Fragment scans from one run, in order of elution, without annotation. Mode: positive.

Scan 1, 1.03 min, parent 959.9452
* 179.9616 ... 788
* 335.1092 ... 826
* 339.1583 ... 807
* 535.7575 ... 903
* 704.6423 ... 845
* 723.3837 ... 884
* 765.0521 ... 826
* 784.3578 ... 980
* 807.8477 ... 826
* 810.7241 ... 942
* 830.1008 ... 999
* 850.6872 ... 961
* 868.6490 ... 845
* 950.3936 ... 807

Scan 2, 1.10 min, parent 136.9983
* 89.9593 ... 75
* 91.9886 ... 89
* 95.0857 ... 73
* 97.9962 ... 503
* 98.9931 ... 101
* 107.0002 ... 818
* 107.9983 ... 76
* 111.0446 ... 84
* 116.0052 ... 999
* 116.9626 ... 86
* 120.8867 ... 81
* 121.0421 ... 109
* 127.0333 ... 86
* 134.9772 ... 152

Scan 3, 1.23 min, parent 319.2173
* 49.0257 ... 92
* 116.9668 ... 81
* 162.9739 ... 999
* 171.9677 ... 103
* 180.9827 ... 339
* 182.9779 ... 81
* 183.2096 ... 83
* 198.9938 ... 103
* 240.9858 ... 441
* 241.0293 ... 88
* 241.1529 ... 109
* 242.1058 ... 92
* 242.9821 ... 160
* 260.9922 ... 86

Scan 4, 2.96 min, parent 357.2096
* 125.0689 ... 78
* 145.0684 ... 82
* 147.1180 ... 75
* 189.0703 ... 90
* 205.0972 ... 999
* 206.1029 ... 197
* 237.0869 ... 78
* 257.1244 ... 239
* 271.1360 ... 86
* 287.1566 ... 92
* 339.1984 ... 137
* 340.2106 ... 86
* 354.9278 ... 99
* 355.1730 ... 96

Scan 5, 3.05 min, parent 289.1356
* 93.0663 ... 350
* 112.0745 ... 332
* 119.0867 ... 195
* 145.0636 ... 306
* 199.0385 ... 206
* 204.0908 ... 203
* 210.1118 ... 206
* 245.1468 ... 199
* 248.1664 ... 221
* 271.1612 ... 258
* 273.1859 ... 310
* 273.2259 ... 199
* 287.1271 ... 999
* 287.1735 ... 199

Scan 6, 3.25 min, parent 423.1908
* 145.0634 ... 198
* 151.0348 ... 336
* 191.0679 ... 216
* 223.0561 ... 397
* 261.1439 ... 235
* 263.0918 ... 436
* 277.1017 ... 477
* 319.1540 ... 296
* 320.1588 ... 216
* 389.1920 ... 677
* 420.2455 ... 200
* 421.1819 ... 253
* 421.2536 ... 338
* 423.1947 ... 999

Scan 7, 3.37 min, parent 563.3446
* 177.0888 ... 195
* 249.1471 ... 172
* 277.1783 ... 185
* 346.2102 ... 132
* 361.2357 ... 539
* 363.2145 ... 132
* 377.2313 ... 111
* 403.2415 ... 583
* 447.2692 ... 346
* 531.3278 ... 999
* 532.3361 ... 321
* 533.3408 ... 114
* 545.3429 ... 173
* 561.3390 ... 198

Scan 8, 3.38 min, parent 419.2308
* 173.1363 ... 380
* 217.1219 ... 515
* 263.1218 ... 460
* 275.0642 ... 355
* 292.1731 ... 521
* 306.1249 ... 417
* 333.1653 ... 404
* 354.9377 ... 392
* 355.1878 ... 508
* 371.1846 ... 355
* 373.1967 ... 484
* 389.1880 ... 435
* 400.3257 ... 595
* 417.2220 ... 999

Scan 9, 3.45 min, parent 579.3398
* 151.0720 ... 336
* 177.0882 ... 440
* 261.1471 ... 466
* 345.2032 ... 492
* 377.2333 ... 438
* 378.2333 ... 412
* 387.2134 ... 392
* 419.2424 ... 953
* 477.2830 ... 612
* 515.2973 ... 944
* 516.2993 ... 426
* 529.3093 ... 522
* 547.3246 ... 999
* 548.3284 ... 678

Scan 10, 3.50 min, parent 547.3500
* 109.0254 ... 127
* 154.0490 ... 98
* 177.1078 ... 151
* 187.1146 ... 88
* 263.0569 ... 117
* 297.1270 ... 93
* 297.1749 ... 88
* 299.1615 ... 122
* 497.6558 ... 94
* 506.7233 ... 91
* 527.4874 ... 90
* 545.2769 ... 153
* 545.3430 ... 557
* 547.3577 ... 999

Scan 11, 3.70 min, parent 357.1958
* 111.0800 ... 378
* 169.0980 ... 679
* 195.1164 ... 500
* 207.0999 ... 749
* 220.1529 ... 442
* 259.2027 ... 570
* 281.1711 ... 999
* 293.2006 ... 378
* 321.1819 ... 422
* 323.2092 ... 403
* 325.1642 ... 500
* 341.2036 ... 666
* 355.0236 ... 378
* 355.1892 ... 967

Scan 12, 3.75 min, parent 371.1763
* 122.0580 ... 659
* 128.0695 ... 636
* 184.0943 ... 647
* 191.0721 ... 636
* 204.1479 ... 704
* 205.0855 ... 659
* 214.1642 ... 659
* 227.1448 ... 954
* 237.1546 ... 704
* 245.0848 ... 897
* 327.1565 ... 851
* 351.1060 ... 999
* 369.2097 ... 806
* 369.2456 ... 659

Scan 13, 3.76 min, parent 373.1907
* 91.0536 ... 343
* 171.1257 ... 337
* 206.0908 ... 325
* 208.1458 ... 343
* 221.0806 ... 720
* 229.1244 ... 488
* 231.1027 ... 441
* 246.1270 ... 505
* 259.0569 ... 482
* 287.1239 ... 999
* 342.1634 ... 343
* 357.2045 ... 644
* 358.2111 ... 552
* 371.1907 ... 395

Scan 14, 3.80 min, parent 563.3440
* 298.1611 ... 113
* 377.2880 ... 104
* 401.2277 ... 216
* 403.2476 ... 513
* 404.2485 ... 278
* 445.0847 ... 106
* 447.2708 ... 104
* 529.3094 ... 178
* 529.4969 ... 110
* 530.3181 ... 195
* 531.3263 ... 166
* 532.3318 ... 159
* 546.3384 ... 191
* 561.3403 ... 999

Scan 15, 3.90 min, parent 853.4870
* 175.0648 ... 89
* 191.0669 ... 74
* 193.0835 ... 143
* 287.1631 ... 113
* 303.1206 ... 128
* 381.1873 ... 72
* 389.1890 ... 104
* 390.1926 ... 77
* 391.2096 ... 999
* 392.2140 ... 189
* 393.2234 ... 132
* 437.1944 ... 121
* 485.2748 ... 130
* 486.2988 ... 67

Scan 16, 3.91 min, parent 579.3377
* 195.1077 ... 346
* 261.1552 ... 343
* 293.1739 ... 336
* 307.1905 ... 266
* 321.1661 ... 391
* 345.1989 ... 496
* 349.2021 ... 554
* 377.2271 ... 343
* 389.2205 ... 266
* 419.2415 ... 618
* 478.2776 ... 439
* 543.3256 ... 355
* 547.3208 ... 618
* 577.3328 ... 999

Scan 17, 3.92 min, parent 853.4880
* 151.0364 ... 227
* 285.1095 ... 124
* 287.1586 ... 125
* 303.1195 ... 396
* 304.1277 ... 162
* 343.1446 ... 114
* 357.2015 ... 130
* 373.2026 ... 220
* 389.1917 ... 542
* 390.1978 ... 180
* 391.2087 ... 999
* 392.2094 ... 256
* 393.2253 ... 298
* 485.2956 ... 296

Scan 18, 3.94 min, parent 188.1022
* 113.0671 ... 103
* 120.0324 ... 114
* 121.1022 ... 191
* 129.0715 ... 101
* 130.0434 ... 147
* 138.0478 ... 120
* 145.0164 ... 130
* 145.1021 ... 99
* 146.0531 ... 120
* 149.0552 ... 124
* 159.0725 ... 109
* 160.0763 ... 307
* 161.0993 ... 107
* 188.1048 ... 999

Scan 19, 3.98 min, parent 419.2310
* 179.0645 ... 566
* 188.1050 ... 596
* 205.0818 ... 448
* 219.0972 ... 400
* 246.1235 ... 535
* 259.1312 ... 905
* 285.1489 ... 377
* 331.1511 ... 611
* 333.1714 ... 448
* 371.1844 ... 999
* 372.1862 ... 381
* 373.2077 ... 373
* 401.2350 ... 418
* 417.2256 ... 969

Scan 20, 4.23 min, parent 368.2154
* 117.0741 ... 504
* 121.0642 ... 794
* 167.0724 ... 521
* 187.0030 ... 538
* 187.1434 ... 521
* 214.1143 ... 495
* 248.1599 ... 529
* 267.1623 ... 709
* 289.1093 ... 564
* 289.1821 ... 999
* 323.1552 ... 521
* 323.2290 ... 495
* 329.1459 ... 709
* 366.1980 ... 546

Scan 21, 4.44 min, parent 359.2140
* 93.0683 ... 137
* 131.0896 ... 177
* 143.0853 ... 249
* 146.9975 ... 158
* 155.0856 ... 204
* 167.1138 ... 137
* 176.9863 ... 149
* 195.1008 ... 207
* 227.9314 ... 142
* 242.1027 ... 151
* 293.1475 ... 156
* 341.2146 ... 253
* 343.2262 ... 174
* 357.2047 ... 999

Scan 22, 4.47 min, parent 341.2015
* 113.0573 ... 517
* 165.0924 ... 675
* 195.0824 ... 481
* 205.0332 ... 453
* 229.1258 ... 445
* 237.1439 ... 999
* 238.1548 ... 445
* 239.1470 ... 445
* 303.2362 ... 503
* 309.1830 ... 647
* 319.2193 ... 575
* 325.2255 ... 460
* 338.2678 ... 668
* 339.2520 ... 718

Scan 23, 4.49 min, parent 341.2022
* 139.1138 ... 67
* 157.0801 ... 72
* 183.0962 ... 63
* 201.1133 ... 71
* 223.0774 ... 75
* 229.1980 ... 69
* 233.0802 ... 70
* 237.1458 ... 268
* 292.9019 ... 66
* 323.1998 ... 162
* 324.2192 ... 84
* 325.2132 ... 76
* 339.2670 ... 134
* 341.2071 ... 999

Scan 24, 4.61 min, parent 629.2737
* 149.0923 ... 48
* 262.0994 ... 48
* 307.1600 ... 50
* 309.1996 ... 54
* 341.2112 ... 87
* 344.1837 ... 63
* 345.1902 ... 76
* 414.1838 ... 57
* 424.9066 ... 56
* 547.3628 ... 91
* 611.2841 ... 49
* 616.0914 ... 66
* 626.2471 ... 58
* 627.2871 ... 999

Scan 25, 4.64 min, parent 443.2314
* 138.0384 ... 187
* 169.1033 ... 228
* 173.1414 ... 177
* 228.0544 ... 193
* 249.1394 ... 174
* 257.1076 ... 288
* 296.1298 ... 190
* 324.6585 ... 234
* 339.0335 ... 180
* 371.2099 ... 180
* 383.2199 ... 999
* 384.2199 ... 873
* 401.2784 ... 190
* 441.2903 ... 351

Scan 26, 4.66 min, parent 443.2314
* 146.0722 ... 48
* 152.9862 ... 42
* 161.1295 ... 43
* 226.0809 ... 42
* 245.1188 ... 55
* 251.2029 ... 69
* 257.2083 ... 42
* 274.0284 ... 42
* 323.1968 ... 56
* 325.1140 ... 45
* 363.2043 ... 68
* 383.2186 ... 999
* 384.2235 ... 121
* 401.2329 ... 197

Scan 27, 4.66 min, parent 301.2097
* 129.0714 ... 147
* 132.0986 ... 111
* 137.1325 ... 120
* 145.1012 ... 146
* 159.1160 ... 156
* 161.1335 ... 111
* 171.1136 ... 200
* 187.1477 ... 158
* 201.1594 ... 142
* 255.1726 ... 137
* 255.2131 ... 180
* 273.2200 ... 123
* 283.2052 ... 340
* 301.2140 ... 999

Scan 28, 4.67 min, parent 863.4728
* 323.1951 ... 218
* 383.2191 ... 882
* 384.2232 ... 208
* 385.2257 ... 61
* 401.2318 ... 85
* 403.2443 ... 81
* 440.2718 ... 67
* 443.2397 ... 999
* 444.2419 ... 292
* 444.2926 ... 76
* 447.2688 ... 115
* 461.2480 ... 102
* 462.2504 ... 62
* 585.2354 ... 84

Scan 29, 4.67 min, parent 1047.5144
* 197.0219 ... 63
* 447.2802 ... 84
* 572.6884 ... 57
* 625.2821 ... 60
* 626.2706 ... 70
* 627.2858 ... 874
* 628.2930 ... 260
* 629.2837 ... 999
* 630.2894 ... 427
* 631.2860 ... 72
* 632.3011 ... 95
* 659.2629 ... 60
* 744.3455 ... 66
* 1014.5790 ... 59

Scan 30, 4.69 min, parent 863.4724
* 275.1596 ... 30
* 323.1943 ... 47
* 324.1973 ... 29
* 383.2185 ... 584
* 384.2226 ... 211
* 385.2262 ... 33
* 401.2297 ... 58
* 439.2842 ... 23
* 443.2404 ... 999
* 444.2419 ... 269
* 445.2483 ... 63
* 447.2743 ... 61
* 461.2492 ... 85
* 573.2172 ... 24

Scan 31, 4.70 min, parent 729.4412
* 208.1024 ... 61
* 235.1285 ... 154
* 247.0764 ... 63
* 309.2044 ... 866
* 310.2003 ... 102
* 323.1957 ... 185
* 374.2134 ... 67
* 383.2180 ... 508
* 384.2171 ... 174
* 397.1825 ... 63
* 401.2307 ... 71
* 443.2396 ... 999
* 444.2453 ... 279
* 461.2536 ... 63

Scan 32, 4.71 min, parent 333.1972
* 165.0517 ... 110
* 188.0782 ... 134
* 199.1488 ... 136
* 205.1211 ... 171
* 207.0981 ... 436
* 217.0810 ... 130
* 245.1187 ... 110
* 246.1575 ... 999
* 247.1657 ... 171
* 278.1476 ... 153
* 287.1627 ... 221
* 288.1661 ... 131
* 325.1615 ... 128
* 331.1863 ... 226

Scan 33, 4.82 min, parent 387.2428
* 144.0467 ... 58
* 145.1045 ... 72
* 171.1204 ... 63
* 182.1041 ... 65
* 207.0989 ... 405
* 219.1178 ... 69
* 247.0848 ... 89
* 248.0851 ... 62
* 309.2035 ... 999
* 309.2495 ... 61
* 310.2063 ... 155
* 314.1796 ... 63
* 341.1809 ... 64
* 341.2120 ... 78

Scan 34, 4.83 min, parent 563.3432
* 130.0478 ... 419
* 169.1033 ... 419
* 193.1247 ... 535
* 269.8340 ... 393
* 275.1936 ... 683
* 319.1906 ... 367
* 363.2183 ... 522
* 367.2402 ... 354
* 403.2434 ... 999
* 448.2763 ... 361
* 487.3015 ... 490
* 531.3348 ... 619
* 532.3291 ... 657
* 545.3493 ... 458

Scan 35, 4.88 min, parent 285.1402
* 123.1156 ... 762
* 134.0455 ... 999
* 159.1146 ... 745
* 163.1239 ... 762
* 167.0030 ... 745
* 167.1059 ... 864
* 172.1136 ... 948
* 182.1065 ... 897
* 219.9817 ... 914
* 231.0760 ... 778
* 247.1703 ... 778
* 266.2041 ... 796
* 282.0864 ... 880
* 283.1993 ... 880

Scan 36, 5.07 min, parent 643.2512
* 151.1136 ... 171
* 265.1428 ... 222
* 309.1983 ... 284
* 315.1917 ... 179
* 333.2038 ... 999
* 355.1623 ... 282
* 357.1432 ... 191
* 357.1994 ... 472
* 390.2029 ... 208
* 543.3298 ... 216
* 560.3306 ... 182
* 561.3306 ... 239
* 562.3356 ... 179
* 641.2634 ... 697

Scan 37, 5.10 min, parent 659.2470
* 191.0696 ... 160
* 273.1462 ... 136
* 357.2035 ... 416
* 358.2049 ... 134
* 363.2021 ... 152
* 437.1318 ... 205
* 439.1266 ... 221
* 440.1193 ... 140
* 473.2867 ... 171
* 511.2202 ... 146
* 545.3035 ... 227
* 559.3146 ... 150
* 657.2609 ... 978
* 659.2557 ... 999

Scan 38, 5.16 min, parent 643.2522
* 164.0791 ... 171
* 181.0953 ... 171
* 265.1405 ... 577
* 271.1246 ... 302
* 315.1917 ... 391
* 333.2011 ... 999
* 334.2056 ... 202
* 357.2025 ... 204
* 399.1142 ... 169
* 471.1779 ... 177
* 543.3300 ... 206
* 561.3365 ... 161
* 641.2607 ... 681
* 643.2602 ... 412

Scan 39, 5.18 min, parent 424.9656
* 164.0009 ... 194
* 165.9996 ... 164
* 176.0896 ... 147
* 179.0807 ... 715
* 191.0788 ... 303
* 211.0239 ... 175
* 226.0521 ... 466
* 340.0254 ... 194
* 359.0060 ... 265
* 385.0021 ... 175
* 386.9998 ... 493
* 388.9975 ... 268
* 422.9757 ... 999
* 423.2190 ... 246

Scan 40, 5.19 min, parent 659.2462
* 357.2026 ... 518
* 358.2062 ... 141
* 359.2144 ... 59
* 387.2084 ... 68
* 399.2199 ... 77
* 437.1292 ... 69
* 439.1267 ... 109
* 440.1233 ... 72
* 473.2866 ... 101
* 527.3060 ... 90
* 545.3021 ... 71
* 577.3355 ... 276
* 578.3381 ... 79
* 657.2603 ... 999

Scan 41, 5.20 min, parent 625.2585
* 275.1664 ... 259
* 275.2061 ... 246
* 301.1722 ... 301
* 429.2639 ... 295
* 513.3181 ... 884
* 514.3214 ... 999
* 527.3300 ... 239
* 528.3342 ... 213
* 545.3401 ... 612
* 547.3517 ... 429
* 593.2441 ... 537
* 594.2428 ... 252
* 595.2401 ... 701
* 596.2253 ... 203

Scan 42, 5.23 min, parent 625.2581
* 191.1044 ... 149
* 315.1881 ... 145
* 319.2210 ... 142
* 333.2014 ... 236
* 387.2136 ... 195
* 513.3150 ... 877
* 514.3198 ... 666
* 515.3264 ... 160
* 545.3447 ... 735
* 546.3458 ... 404
* 593.2444 ... 999
* 594.2460 ... 206
* 595.2419 ... 520
* 596.2408 ... 300

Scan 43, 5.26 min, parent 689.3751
* 198.0710 ... 94
* 231.0986 ... 177
* 249.1080 ... 92
* 253.0724 ... 150
* 270.9763 ... 101
* 271.0877 ... 92
* 277.1741 ... 101
* 308.1584 ... 92
* 339.1946 ... 293
* 340.2110 ... 94
* 357.2032 ... 999
* 358.2111 ... 400
* 361.1744 ... 150
* 363.1932 ... 96

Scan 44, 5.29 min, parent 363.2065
* 123.0838 ... 98
* 150.0965 ... 103
* 159.1198 ... 100
* 162.0911 ... 94
* 175.1113 ... 94
* 175.1490 ... 100
* 203.1821 ... 192
* 217.1248 ... 109
* 237.1467 ... 145
* 239.1326 ... 100
* 257.1862 ... 94
* 268.0455 ... 120
* 361.2377 ... 483
* 363.2115 ... 999

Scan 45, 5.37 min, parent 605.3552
* 107.0848 ... 779
* 249.1833 ... 531
* 277.1796 ... 616
* 277.2249 ... 439
* 491.2055 ... 425
* 513.3206 ... 970
* 514.3141 ... 772
* 515.3126 ... 489
* 527.3251 ... 475
* 529.3425 ... 999
* 530.3507 ... 510
* 545.3438 ... 949
* 573.3381 ... 794
* 574.3432 ... 503

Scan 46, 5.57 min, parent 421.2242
* 130.0479 ... 360
* 207.0702 ... 489
* 217.1145 ... 385
* 321.1442 ... 639
* 323.2163 ... 459
* 347.0082 ... 415
* 351.0447 ... 395
* 351.1870 ... 999
* 384.9839 ... 334
* 387.0211 ... 719
* 395.2273 ... 369
* 418.9688 ... 410
* 419.2353 ... 365
* 419.2660 ... 420

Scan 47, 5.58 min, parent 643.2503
* 135.0776 ... 127
* 189.1248 ... 117
* 207.1007 ... 199
* 247.1303 ... 471
* 263.1225 ... 118
* 264.1281 ... 124
* 265.1359 ... 109
* 317.2095 ... 230
* 335.2190 ... 999
* 351.1758 ... 119
* 529.3110 ... 187
* 559.3107 ... 107
* 561.3373 ... 144
* 641.2604 ... 253

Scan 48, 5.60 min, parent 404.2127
* 171.0761 ... 101
* 172.0746 ... 78
* 227.0367 ... 87
* 244.1384 ... 87
* 265.0981 ... 84
* 271.1664 ... 87
* 275.1566 ... 82
* 293.0418 ... 98
* 315.1517 ... 99
* 325.2147 ... 99
* 353.4319 ... 84
* 369.0848 ... 87
* 385.1238 ... 79
* 404.2186 ... 999

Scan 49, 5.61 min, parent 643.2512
* 166.0648 ... 82
* 207.0993 ... 189
* 235.1298 ... 108
* 247.1286 ... 529
* 265.1476 ... 115
* 317.2074 ... 218
* 331.1829 ... 108
* 333.1967 ... 103
* 335.1783 ... 89
* 335.2180 ... 999
* 351.1838 ... 115
* 560.3245 ... 80
* 561.3370 ... 128
* 641.2590 ... 167

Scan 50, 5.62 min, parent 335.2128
* 135.0793 ... 78
* 165.0524 ... 76
* 175.1088 ... 123
* 195.0984 ... 101
* 205.1176 ... 72
* 206.1269 ... 152
* 207.0993 ... 999
* 247.1308 ... 640
* 248.1360 ... 132
* 277.2188 ... 116
* 294.2445 ... 78
* 317.2090 ... 164
* 318.2163 ... 107
* 333.1716 ... 79

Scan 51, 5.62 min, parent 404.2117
* 121.0683 ... 674
* 149.0995 ... 999
* 191.0640 ... 614
* 213.0761 ... 650
* 251.0627 ... 626
* 262.8249 ... 662
* 275.1104 ... 867
* 293.1338 ... 710
* 300.2611 ... 650
* 352.1795 ... 830
* 365.1873 ... 867
* 371.2729 ... 698
* 387.2281 ... 686
* 402.2381 ... 722

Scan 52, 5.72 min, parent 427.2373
* 132.0377 ... 175
* 165.1051 ... 141
* 168.0126 ... 304
* 204.0909 ... 147
* 230.0576 ... 153
* 266.0464 ... 201
* 353.0460 ... 191
* 367.2238 ... 999
* 368.2278 ... 441
* 369.2399 ... 240
* 387.0216 ... 171
* 389.0173 ... 282
* 391.0146 ... 185
* 424.9947 ... 455

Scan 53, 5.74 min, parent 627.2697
* 215.1055 ... 74
* 319.1907 ... 194
* 359.2196 ... 146
* 360.2221 ... 72
* 443.2743 ... 70
* 513.3154 ... 175
* 514.3270 ... 116
* 527.3333 ... 85
* 545.3376 ... 323
* 546.3442 ... 134
* 547.3596 ... 341
* 548.3674 ... 99
* 593.2573 ... 93
* 625.2661 ... 999

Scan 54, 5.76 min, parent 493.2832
* 199.0638 ... 23
* 214.1145 ... 23
* 271.1457 ... 53
* 279.0981 ... 24
* 283.1715 ... 22
* 321.1445 ... 38
* 357.0308 ... 24
* 373.1711 ... 22
* 378.2205 ... 27
* 395.2134 ... 29
* 433.2343 ... 999
* 434.2386 ... 309
* 435.2383 ... 81
* 475.2885 ... 45

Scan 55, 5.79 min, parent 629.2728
* 547.3613 ... 36
* 548.3572 ... 15
* 626.2830 ... 12
* 627.2873 ... 999

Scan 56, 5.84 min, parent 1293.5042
* 211.0962 ... 60
* 281.1360 ... 107
* 289.1398 ... 48
* 414.9262 ... 61
* 577.3286 ... 61
* 623.2594 ... 63
* 625.2335 ... 160
* 628.2505 ... 65
* 640.2433 ... 60
* 657.2591 ... 904
* 658.2648 ... 412
* 659.2566 ... 999
* 660.2615 ... 297
* 1293.5215 ... 89

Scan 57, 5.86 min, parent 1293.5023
* 209.1166 ... 50
* 527.2963 ... 33
* 541.3161 ... 41
* 577.3421 ... 42
* 625.2363 ... 81
* 627.2318 ... 58
* 655.2501 ... 43
* 657.2605 ... 999
* 658.2646 ... 239
* 659.2592 ... 865
* 660.0533 ... 32
* 660.2583 ... 366
* 661.2649 ... 72
* 662.2581 ... 31

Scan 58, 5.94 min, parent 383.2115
* 105.0698 ... 88
* 175.0688 ... 119
* 202.0769 ... 84
* 216.1130 ... 159
* 257.1149 ... 85
* 281.1277 ... 125
* 297.1501 ... 144
* 305.1343 ... 80
* 340.2239 ... 999
* 341.2256 ... 166
* 358.2321 ... 114
* 359.2323 ... 86
* 381.2023 ... 111
* 383.2157 ... 123

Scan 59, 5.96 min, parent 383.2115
* 145.0636 ... 38
* 193.0842 ... 35
* 216.1127 ... 41
* 217.0514 ... 33
* 257.1151 ... 174
* 258.1261 ... 33
* 340.2239 ... 999
* 341.2278 ... 317
* 342.2330 ... 49
* 358.2370 ... 162
* 363.1870 ... 33
* 365.2106 ... 64
* 380.3226 ... 36
* 381.2015 ... 74

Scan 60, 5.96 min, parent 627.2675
* 179.1054 ... 289
* 196.1317 ... 177
* 221.1138 ... 183
* 310.2097 ... 175
* 513.3205 ... 295
* 525.3050 ... 170
* 527.3323 ... 198
* 543.3337 ... 360
* 544.3340 ... 206
* 545.3438 ... 480
* 547.3610 ... 535
* 594.2681 ... 250
* 624.2629 ... 316
* 625.2692 ... 999

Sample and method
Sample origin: Cyanobacteria
MS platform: maXis
Preparation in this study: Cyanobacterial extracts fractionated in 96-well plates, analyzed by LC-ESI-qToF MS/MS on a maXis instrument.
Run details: method: LC-ESI-qToF MS/MS, maXis
Title: Cyanobacteria
